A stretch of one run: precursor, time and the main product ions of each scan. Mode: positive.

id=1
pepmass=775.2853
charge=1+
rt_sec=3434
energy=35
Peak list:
609.2916 -> 16
610.3554 -> 16
627.3412 -> 85
628.4097 -> 41
639.3063 -> 24
645.2173 -> 22
743.3078 -> 39
744.2971 -> 25
757.3027 -> 100
758.3592 -> 75
END

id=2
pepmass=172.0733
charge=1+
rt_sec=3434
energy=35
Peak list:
130.8949 -> 100
154.0757 -> 14
END

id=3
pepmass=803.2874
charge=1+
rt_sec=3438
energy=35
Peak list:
381.2064 -> 96
493.3508 -> 50
510.3854 -> 31
511.2933 -> 85
654.6114 -> 27
655.4318 -> 62
672.2818 -> 28
673.3342 -> 63
784.3303 -> 42
785.3927 -> 100
END

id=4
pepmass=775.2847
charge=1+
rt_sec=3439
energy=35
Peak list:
595.3529 -> 24
626.7197 -> 20
627.4024 -> 58
639.3937 -> 26
645.3198 -> 24
725.5186 -> 25
742.6974 -> 46
743.4680 -> 82
756.8425 -> 56
757.5130 -> 100
END

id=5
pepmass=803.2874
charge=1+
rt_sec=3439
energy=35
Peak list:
277.1313 -> 19
363.2672 -> 19
381.1870 -> 79
493.2217 -> 56
511.2288 -> 81
655.3632 -> 56
673.4250 -> 46
674.4009 -> 20
785.3847 -> 100
786.3973 -> 32
END

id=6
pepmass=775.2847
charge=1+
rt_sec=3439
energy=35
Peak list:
595.3270 -> 26
627.3284 -> 51
628.4356 -> 41
646.3140 -> 18
725.2991 -> 27
726.4532 -> 25
743.3170 -> 76
744.4061 -> 82
757.2946 -> 79
758.4336 -> 100
END

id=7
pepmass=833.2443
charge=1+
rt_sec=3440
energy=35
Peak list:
271.1074 -> 73
272.1832 -> 7
433.1439 -> 9
475.3755 -> 3
519.2319 -> 100
520.3156 -> 18
585.3110 -> 5
703.3779 -> 10
801.3530 -> 4
815.3676 -> 4
END

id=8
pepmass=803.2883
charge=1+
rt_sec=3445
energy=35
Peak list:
381.2632 -> 55
493.3569 -> 35
511.2616 -> 46
579.4032 -> 21
654.3205 -> 24
655.4664 -> 99
672.4211 -> 19
673.4127 -> 43
784.5831 -> 45
785.4258 -> 100
END

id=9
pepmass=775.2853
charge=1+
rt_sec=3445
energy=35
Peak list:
595.3608 -> 19
609.3776 -> 10
613.3025 -> 10
627.3828 -> 43
645.3823 -> 9
725.4492 -> 34
742.5405 -> 26
743.3863 -> 100
756.8193 -> 42
757.5422 -> 73
END

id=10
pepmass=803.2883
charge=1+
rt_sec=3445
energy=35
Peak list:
381.1907 -> 35
493.2471 -> 24
511.2536 -> 32
579.2977 -> 15
637.3253 -> 9
655.3647 -> 79
656.3459 -> 11
673.3339 -> 36
785.4061 -> 100
786.3829 -> 17
END

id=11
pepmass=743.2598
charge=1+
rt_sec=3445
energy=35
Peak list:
433.3156 -> 8
573.3063 -> 5
577.3132 -> 12
594.3145 -> 5
595.3383 -> 61
612.4977 -> 5
613.3491 -> 40
667.2946 -> 17
724.6339 -> 23
725.3734 -> 100
END

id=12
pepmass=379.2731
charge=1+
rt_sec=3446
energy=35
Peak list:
307.2571 -> 100
343.2439 -> 6
361.3647 -> 29
END

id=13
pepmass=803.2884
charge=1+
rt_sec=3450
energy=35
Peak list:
275.2504 -> 12
455.4727 -> 12
579.3196 -> 23
627.4729 -> 15
637.3959 -> 14
654.4783 -> 21
655.3848 -> 100
673.3234 -> 15
784.5051 -> 25
785.4156 -> 95
END

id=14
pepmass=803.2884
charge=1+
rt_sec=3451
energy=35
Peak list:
347.2146 -> 9
455.2498 -> 15
579.2990 -> 22
627.4006 -> 13
637.3376 -> 10
655.3193 -> 100
656.3742 -> 17
673.2689 -> 21
785.4169 -> 96
786.4645 -> 19
END

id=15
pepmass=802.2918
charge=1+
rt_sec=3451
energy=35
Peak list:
275.2794 -> 12
455.2800 -> 14
578.3090 -> 21
626.4294 -> 17
653.3336 -> 19
654.3680 -> 96
655.3931 -> 23
672.3246 -> 19
783.5719 -> 38
784.4948 -> 100
END

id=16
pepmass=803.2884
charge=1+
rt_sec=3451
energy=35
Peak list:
456.3139 -> 9
580.3439 -> 15
628.4267 -> 8
638.4171 -> 8
655.5578 -> 22
656.3872 -> 78
657.3546 -> 12
674.3336 -> 17
786.4000 -> 100
787.4927 -> 14
END

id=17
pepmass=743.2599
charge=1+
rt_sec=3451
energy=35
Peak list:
433.2301 -> 9
573.3447 -> 5
577.3958 -> 13
594.5920 -> 6
595.3224 -> 55
612.6105 -> 6
613.3836 -> 33
667.3057 -> 15
724.4858 -> 18
725.3465 -> 100
END

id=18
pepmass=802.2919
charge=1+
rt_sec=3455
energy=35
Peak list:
275.1170 -> 15
578.3405 -> 17
626.4761 -> 11
636.4238 -> 10
653.4628 -> 20
654.3708 -> 91
655.3582 -> 19
672.2958 -> 18
783.4037 -> 23
784.4614 -> 100
END

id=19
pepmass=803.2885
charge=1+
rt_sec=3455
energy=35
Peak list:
456.3484 -> 10
580.3724 -> 18
628.3928 -> 10
638.4109 -> 8
655.5400 -> 19
656.4321 -> 86
657.3420 -> 13
674.3022 -> 15
786.4377 -> 100
787.4680 -> 15
END

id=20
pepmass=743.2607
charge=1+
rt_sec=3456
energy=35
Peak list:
433.3517 -> 5
573.3421 -> 3
577.2463 -> 12
595.2801 -> 80
613.3019 -> 31
649.3220 -> 3
667.4020 -> 14
724.5794 -> 27
725.3716 -> 100
END

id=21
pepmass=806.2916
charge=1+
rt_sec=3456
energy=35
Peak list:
457.3246 -> 9
581.3608 -> 15
629.4297 -> 8
639.2778 -> 10
656.5839 -> 17
657.4094 -> 82
658.4130 -> 8
675.3561 -> 17
787.3984 -> 100
788.3927 -> 9
END

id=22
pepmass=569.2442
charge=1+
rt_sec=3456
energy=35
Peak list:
261.2800 -> 4
389.3228 -> 3
403.3079 -> 5
421.3090 -> 10
439.2883 -> 4
475.2158 -> 4
493.2941 -> 5
507.4011 -> 14
550.5963 -> 14
551.4116 -> 100
END

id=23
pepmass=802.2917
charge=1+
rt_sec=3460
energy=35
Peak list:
275.2787 -> 12
578.3474 -> 18
636.3958 -> 12
653.5128 -> 23
654.4377 -> 100
655.4030 -> 21
671.4158 -> 13
672.4173 -> 16
783.6284 -> 38
784.5469 -> 93
END

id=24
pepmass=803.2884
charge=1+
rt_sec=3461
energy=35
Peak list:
456.3531 -> 10
580.3667 -> 16
628.4189 -> 10
638.4171 -> 9
655.3389 -> 16
656.3559 -> 95
657.3771 -> 16
674.3030 -> 17
786.4208 -> 100
787.3920 -> 15
END

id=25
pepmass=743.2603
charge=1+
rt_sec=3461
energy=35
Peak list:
433.3187 -> 4
577.3383 -> 7
595.3822 -> 93
596.3228 -> 8
613.2836 -> 23
649.4066 -> 3
667.4268 -> 13
725.3216 -> 100
726.3727 -> 8
END

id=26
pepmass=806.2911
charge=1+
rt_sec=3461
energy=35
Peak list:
457.3065 -> 11
581.3959 -> 17
629.3835 -> 10
639.4127 -> 9
656.6110 -> 19
657.3881 -> 85
658.3430 -> 6
675.3011 -> 17
787.4133 -> 100
788.3719 -> 9
END

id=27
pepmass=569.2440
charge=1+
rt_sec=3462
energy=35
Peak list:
341.4153 -> 3
389.3073 -> 3
403.2547 -> 3
421.3033 -> 9
439.4011 -> 5
475.3206 -> 4
493.2843 -> 4
507.4103 -> 11
550.5385 -> 13
551.4020 -> 100
END

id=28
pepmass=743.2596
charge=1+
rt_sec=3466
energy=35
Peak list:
433.3903 -> 5
577.3664 -> 8
595.3212 -> 98
596.3671 -> 12
613.3231 -> 33
614.4200 -> 5
649.3828 -> 4
667.4293 -> 17
725.3130 -> 100
726.3245 -> 11
END

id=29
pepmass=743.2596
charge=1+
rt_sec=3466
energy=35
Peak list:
578.3486 -> 7
595.3239 -> 16
596.3685 -> 86
597.4416 -> 25
613.3250 -> 6
614.2896 -> 29
615.3378 -> 11
668.4612 -> 16
726.3433 -> 100
727.3375 -> 26
END

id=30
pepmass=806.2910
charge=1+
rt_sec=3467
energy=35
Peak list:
457.3874 -> 12
581.3781 -> 17
629.3521 -> 9
639.3802 -> 8
656.6071 -> 18
657.4030 -> 84
658.4189 -> 18
675.3640 -> 19
787.3899 -> 100
788.3885 -> 22
END

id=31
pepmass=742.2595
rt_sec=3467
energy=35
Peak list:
433.3957 -> 10
572.2462 -> 12
594.3563 -> 100
595.3810 -> 45
612.3016 -> 34
613.4418 -> 14
666.4018 -> 23
667.5258 -> 11
723.7303 -> 27
724.4278 -> 84
END

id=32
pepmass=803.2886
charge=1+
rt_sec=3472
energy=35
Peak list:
455.2791 -> 14
579.3342 -> 18
627.4804 -> 10
637.4085 -> 9
654.3308 -> 22
655.3596 -> 95
672.2764 -> 9
673.3042 -> 17
784.3883 -> 31
785.4252 -> 100
END

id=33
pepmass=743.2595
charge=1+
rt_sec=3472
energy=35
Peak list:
433.3396 -> 19
509.2899 -> 8
573.2753 -> 23
577.3677 -> 10
595.3683 -> 64
613.3591 -> 100
614.3498 -> 14
649.3371 -> 11
667.4130 -> 34
725.3107 -> 72
END

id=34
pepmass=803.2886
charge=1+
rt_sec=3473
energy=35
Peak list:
275.1915 -> 7
455.3155 -> 11
579.3275 -> 17
627.3882 -> 10
637.3594 -> 8
655.3603 -> 90
656.4057 -> 10
673.2444 -> 19
785.3826 -> 100
786.4118 -> 12
END

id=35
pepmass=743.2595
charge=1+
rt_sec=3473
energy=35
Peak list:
434.3293 -> 14
574.3162 -> 16
596.3932 -> 57
597.3456 -> 56
613.3412 -> 17
614.3745 -> 93
615.4160 -> 36
668.3655 -> 35
726.3331 -> 100
727.3680 -> 47
END

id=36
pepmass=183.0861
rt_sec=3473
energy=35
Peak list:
68.9478 -> 3
111.0096 -> 4
129.0498 -> 11
141.9241 -> 6
146.9840 -> 63
164.9830 -> 100
END

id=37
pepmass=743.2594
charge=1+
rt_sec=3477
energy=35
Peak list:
433.3187 -> 23
509.2895 -> 9
573.2997 -> 30
577.3652 -> 10
595.3681 -> 41
613.2673 -> 100
649.2892 -> 13
667.2885 -> 36
724.8505 -> 15
725.4861 -> 62
END

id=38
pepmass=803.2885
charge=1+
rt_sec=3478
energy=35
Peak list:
455.2990 -> 9
579.4127 -> 20
627.4969 -> 8
637.4050 -> 7
654.3270 -> 19
655.3687 -> 80
673.3785 -> 13
709.4444 -> 9
784.5746 -> 57
785.4370 -> 100
END

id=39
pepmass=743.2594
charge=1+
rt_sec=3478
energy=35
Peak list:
574.3275 -> 23
579.4017 -> 16
596.3527 -> 50
597.3570 -> 73
613.5355 -> 30
614.3695 -> 88
615.3602 -> 39
668.3817 -> 26
726.3614 -> 100
727.3578 -> 55
END

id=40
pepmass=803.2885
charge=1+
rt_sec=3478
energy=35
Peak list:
455.2726 -> 7
579.2809 -> 17
627.3809 -> 5
637.3471 -> 5
655.3625 -> 67
656.3914 -> 13
673.2695 -> 13
709.3828 -> 8
785.4041 -> 100
786.4526 -> 20
END

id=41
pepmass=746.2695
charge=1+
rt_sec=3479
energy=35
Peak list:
509.2952 -> 13
579.4046 -> 17
597.3173 -> 100
598.3229 -> 13
615.2090 -> 63
616.4229 -> 9
669.2407 -> 13
709.3552 -> 9
727.3600 -> 81
728.4131 -> 15
END

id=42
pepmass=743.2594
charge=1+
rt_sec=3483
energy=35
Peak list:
433.3947 -> 20
573.2883 -> 22
577.3987 -> 8
595.3312 -> 34
612.4183 -> 8
613.3318 -> 78
649.3049 -> 10
667.3718 -> 28
724.4144 -> 12
725.3410 -> 100
END

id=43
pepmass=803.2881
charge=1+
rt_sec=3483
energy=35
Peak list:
579.3560 -> 12
637.3693 -> 5
654.5519 -> 15
655.3719 -> 51
672.4391 -> 6
673.3068 -> 12
709.3504 -> 7
741.3811 -> 4
784.3674 -> 32
785.4197 -> 100
END

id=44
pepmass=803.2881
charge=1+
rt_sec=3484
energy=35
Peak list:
275.2411 -> 4
455.2920 -> 4
579.3143 -> 11
637.4141 -> 4
655.2978 -> 51
656.4723 -> 12
673.2625 -> 13
709.3383 -> 7
785.3834 -> 100
786.4224 -> 20
END

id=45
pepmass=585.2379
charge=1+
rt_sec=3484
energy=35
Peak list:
275.1476 -> 5
397.2535 -> 4
405.3916 -> 11
415.2675 -> 13
437.3538 -> 16
455.2640 -> 6
509.2526 -> 12
549.3766 -> 3
566.5700 -> 17
567.3939 -> 100
END

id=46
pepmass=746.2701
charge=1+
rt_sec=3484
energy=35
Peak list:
579.3707 -> 18
597.2680 -> 99
598.4413 -> 56
614.4928 -> 11
615.4101 -> 64
616.3342 -> 24
669.4280 -> 16
709.4037 -> 11
727.3521 -> 100
728.3752 -> 63
END

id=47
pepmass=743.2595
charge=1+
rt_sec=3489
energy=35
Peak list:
433.4055 -> 9
509.3374 -> 4
573.3289 -> 12
577.3901 -> 6
595.3000 -> 25
613.2496 -> 47
649.3320 -> 5
667.3949 -> 15
724.7469 -> 31
725.3976 -> 100
END

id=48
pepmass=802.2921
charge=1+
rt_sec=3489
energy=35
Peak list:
578.2030 -> 7
653.3566 -> 10
654.3744 -> 35
655.3242 -> 9
671.3250 -> 9
672.2961 -> 10
708.5059 -> 9
740.3157 -> 6
783.5316 -> 23
784.4095 -> 100
END

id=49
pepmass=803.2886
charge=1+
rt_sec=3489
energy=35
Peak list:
580.3544 -> 7
655.5086 -> 6
656.3987 -> 31
657.4169 -> 6
674.2826 -> 9
710.4185 -> 7
742.5271 -> 5
786.4338 -> 100
787.4067 -> 21
END

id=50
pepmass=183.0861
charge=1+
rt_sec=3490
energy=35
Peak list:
68.9163 -> 4
110.9333 -> 3
128.9361 -> 10
141.9032 -> 5
147.0456 -> 60
164.9971 -> 100
END

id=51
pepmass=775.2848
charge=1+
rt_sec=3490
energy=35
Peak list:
595.4825 -> 5
613.4047 -> 4
627.4236 -> 16
645.2215 -> 9
699.4871 -> 5
725.4400 -> 9
739.3279 -> 4
743.4356 -> 13
756.5943 -> 24
757.4006 -> 100
END

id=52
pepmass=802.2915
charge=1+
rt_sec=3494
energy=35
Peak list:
578.3481 -> 5
653.5095 -> 16
654.4130 -> 32
655.4466 -> 9
671.3150 -> 13
672.2968 -> 11
708.4569 -> 5
740.5858 -> 5
783.3625 -> 25
784.4570 -> 100
END

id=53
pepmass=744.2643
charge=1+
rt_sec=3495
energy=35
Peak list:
433.3107 -> 10
573.2715 -> 10
577.4170 -> 5
595.2991 -> 26
596.3446 -> 8
613.3472 -> 46
614.3618 -> 13
667.4081 -> 15
725.3249 -> 100
726.3665 -> 21
END

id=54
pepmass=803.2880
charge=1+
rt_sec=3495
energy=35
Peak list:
580.2808 -> 6
655.3406 -> 6
656.3876 -> 29
657.3794 -> 7
673.4458 -> 3
674.3310 -> 8
710.3006 -> 7
742.4265 -> 5
786.3983 -> 100
787.4196 -> 27
END

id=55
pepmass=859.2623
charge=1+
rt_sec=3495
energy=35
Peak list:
271.1790 -> 68
433.2057 -> 8
519.1918 -> 100
611.3227 -> 7
841.3974 -> 5
END

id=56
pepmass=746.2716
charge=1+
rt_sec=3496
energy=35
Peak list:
323.2291 -> 6
453.2576 -> 5
579.3682 -> 8
597.3050 -> 64
598.3537 -> 8
615.3709 -> 15
616.3565 -> 4
709.4250 -> 4
727.3867 -> 100
728.4025 -> 18
END

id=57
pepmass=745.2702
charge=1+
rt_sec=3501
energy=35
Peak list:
275.1476 -> 8
379.0876 -> 7
397.1913 -> 16
579.1940 -> 16
596.3146 -> 16
597.3587 -> 100
614.6425 -> 9
615.3329 -> 16
726.3416 -> 23
727.3881 -> 87
END

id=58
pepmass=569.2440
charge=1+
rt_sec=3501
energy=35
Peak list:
273.1068 -> 5
371.3630 -> 6
403.2672 -> 10
420.6650 -> 8
421.3932 -> 31
475.2260 -> 31
507.4202 -> 10
533.3483 -> 5
550.5289 -> 18
551.3261 -> 100
END

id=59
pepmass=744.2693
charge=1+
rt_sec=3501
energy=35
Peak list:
433.2640 -> 38
573.2810 -> 20
595.3275 -> 58
596.3455 -> 66
597.4122 -> 18
613.3203 -> 100
614.3642 -> 40
667.3809 -> 35
725.3362 -> 88
726.4061 -> 71
END

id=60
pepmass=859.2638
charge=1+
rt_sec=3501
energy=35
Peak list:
271.0986 -> 69
433.1959 -> 7
519.2125 -> 100
611.3647 -> 9
END

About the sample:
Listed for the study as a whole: Petroselinum crispum, blank sample
Instrument: LTQ-FT (Thermo Fisher Scientific)
Sample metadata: organism: Petroselinum crispum; tissue: root; cultivar: Paramount
Project: LC-MS analysis of parsley
